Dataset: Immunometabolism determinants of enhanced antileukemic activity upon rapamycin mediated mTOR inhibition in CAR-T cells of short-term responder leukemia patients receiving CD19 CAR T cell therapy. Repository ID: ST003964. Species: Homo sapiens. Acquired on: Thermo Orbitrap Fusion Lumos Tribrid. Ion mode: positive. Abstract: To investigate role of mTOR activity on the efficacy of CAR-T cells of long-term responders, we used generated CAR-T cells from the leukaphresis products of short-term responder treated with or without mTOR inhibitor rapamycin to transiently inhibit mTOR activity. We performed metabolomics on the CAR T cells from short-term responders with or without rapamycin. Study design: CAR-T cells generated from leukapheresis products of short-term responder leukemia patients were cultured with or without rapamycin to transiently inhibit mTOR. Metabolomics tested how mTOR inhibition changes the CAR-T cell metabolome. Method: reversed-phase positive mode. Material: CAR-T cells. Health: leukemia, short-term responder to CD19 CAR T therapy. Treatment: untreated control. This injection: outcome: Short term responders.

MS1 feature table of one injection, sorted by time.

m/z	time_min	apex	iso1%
409.2948	14.24	3.9e5	-
465.2844	14.24	3.8e5	-
471.2577	14.24	3.8e5	-
349.2367	14.24	3.7e5	-
525.1803	14.25	1.5e6	-
659.4820	14.25	8.9e5	53
453.2475	14.25	4.6e5	-
379.2833	14.25	4.2e5	-
649.4009	14.25	4.2e5	-
523.2883	14.25	4.1e5	-
531.2777	14.25	3.6e5	-
494.3240	14.25	3.0e5	-
447.0995	14.26	6.0e5	-
415.2322	14.26	3.9e5	-
279.1953	14.26	3.9e5	-
613.3195	14.26	2.9e5	-
481.2411	14.27	5.9e5	-
451.3044	14.27	4.5e5	-
388.2693	14.27	4.1e5	-
165.9829	14.27	3.1e5	-
185.1173	14.28	4.0e5	-
282.9103	14.28	3.7e5	-
372.2742	14.28	3.3e5	-
146.9770	14.28	3.0e5	-
554.2877	14.29	2.0e6	29
659.9835	14.29	7.3e5	-
506.2959	14.29	4.5e5	-
105.9536	14.29	3.8e5	-
302.1602	14.29	3.4e5	-
718.3563	14.29	3.4e5	-
485.2359	14.30	3.7e5	-
424.2546	14.30	3.1e5	-
269.2112	14.31	4.8e5	-
489.2304	14.31	4.2e5	-
377.2670	14.32	6.8e5	-
365.2679	14.32	5.3e5	-
371.2054	14.32	4.8e5	-
533.2570	14.32	3.7e5	-
343.2112	14.32	3.5e5	-
365.1357	14.32	2.9e5	-
